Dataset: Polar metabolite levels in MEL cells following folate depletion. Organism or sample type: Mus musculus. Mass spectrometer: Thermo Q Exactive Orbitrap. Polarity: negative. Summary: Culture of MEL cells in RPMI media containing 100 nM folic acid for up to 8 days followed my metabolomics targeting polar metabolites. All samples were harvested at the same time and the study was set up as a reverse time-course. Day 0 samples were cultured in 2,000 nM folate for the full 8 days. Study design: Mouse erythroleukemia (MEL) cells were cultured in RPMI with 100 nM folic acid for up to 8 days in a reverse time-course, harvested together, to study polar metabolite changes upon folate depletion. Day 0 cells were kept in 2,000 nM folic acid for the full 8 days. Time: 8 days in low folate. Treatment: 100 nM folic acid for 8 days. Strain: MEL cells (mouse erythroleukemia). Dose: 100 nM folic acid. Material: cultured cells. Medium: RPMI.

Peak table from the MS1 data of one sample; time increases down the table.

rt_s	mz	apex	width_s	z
1070	125.900	2.4e4	39	-
1071	116.960	1.1e5	56	-
1071	114.952	5.2e4	247	-
1073	116.929	4.4e5	30	-
1073	154.948	6.2e4	53	-
1077	96.978	1.1e5	6	-
1079	101.025	2.6e5	14	-
1079	250.948	2.2e5	198	-
1079	105.020	1.6e5	20	-
1080	111.009	2.5e5	33	-
1080	314.887	1.1e5	190	-
1080	134.048	4.2e4	6	-
1080	173.970	2.8e4	106	-
1082	94.978	2.4e4	32	-
1083	138.983	2.4e4	78	-
1089	154.960	1.0e5	177	-
1094	96.970	2.8e5	52	-
1094	96.978	9.9e4	14	-
1097	172.971	3.4e5	198	-
1097	110.025	2.7e5	24	-
1097	117.020	2.1e5	48	-
1097	99.009	1.3e5	17	-
1097	134.048	4.8e4	17	-
1098	101.025	2.7e5	18	-
1098	254.920	1.1e5	160	-
1100	128.036	4.5e5	14	-
1101	276.902	4.0e4	56	-
1104	96.978	9.6e4	9	-
1107	354.880	7.8e4	146	-
1107	157.910	3.8e4	30	-
1109	128.036	4.4e5	20	-
1109	116.929	3.9e5	35	-
1109	156.909	1.7e5	33	-
1110	96.978	9.7e4	9	-
1110	112.936	5.3e4	213	-
1110	336.870	3.6e4	193	-
1112	84.009	5.0e5	77	-
1112	90.972	2.8e5	24	-
1112	160.911	5.9e4	35	-
1113	158.909	6.0e4	30	-
1116	376.862	6.6e4	115	1
1116	294.913	3.6e4	66	-
1116	316.895	3.5e4	26	-
1118	146.966	3.5e5	36	-
1118	460.844	3.1e4	24	-
1118	482.827	2.3e4	12	-
1119	382.867	2.7e4	14	-
1119	343.871	2.6e4	8	-
1121	388.866	3.8e4	8	-
1121	355.880	3.1e4	9	-
1121	441.848	3.0e4	6	-
1121	335.884	2.7e4	8	-
1121	488.830	2.4e4	8	-
1122	391.869	3.7e4	6	-
1125	194.953	9.5e4	80	-
1125	523.822	4.2e4	13	-
1125	673.772	3.3e4	9	-
1125	87.020	2.9e4	7	-
1127	110.025	3.4e5	48	1
1127	111.009	2.7e5	56	-
1127	105.020	1.8e5	65	-
1127	75.009	1.7e5	107	-
1127	101.981	9.7e4	26	-
1127	178.976	6.5e4	13	-
1127	662.774	4.7e4	12	-
1127	125.036	4.7e4	396	-
1127	87.045	4.0e4	423	-
1127	629.789	3.5e4	7	-
1127	91.040	3.5e4	142	-
1127	682.774	3.4e4	9	-
1127	118.919	3.3e4	25	-
1127	182.029	2.5e4	10	-
1127	153.031	2.4e4	148	-
1127	840.713	2.4e4	6	-
1128	894.707	7.4e4	6	-
1128	82.975	5.3e4	10	-
1128	140.966	4.9e4	13	-
1128	234.945	4.5e4	37	-
1128	556.809	4.0e4	7	-
1128	182.932	3.7e4	9	-
1128	126.056	2.6e4	38	-
1130	117.020	2.3e5	126	-
1130	188.930	9.2e4	4	-
1130	160.965	6.9e4	16	-
1130	91.022	6.6e4	406	-
1130	822.725	5.4e4	7	-
1130	240.950	4.4e4	10	-
1131	156.944	3.0e5	22	-
1131	788.744	1.0e5	4	-
1131	123.013	4.9e4	6	-
1133	262.908	1.2e5	19	-
1133	331.896	4.2e4	6	-
1134	346.889	7.1e4	7	-
1134	246.930	6.3e4	9	-
1136	101.025	3.6e5	44	-
1136	122.962	9.6e4	9	-
1137	222.916	2.1e5	54	-
1137	310.879	1.1e5	11	-
1137	80.965	9.5e4	476	-
1138	82.975	4.4e5	11	-
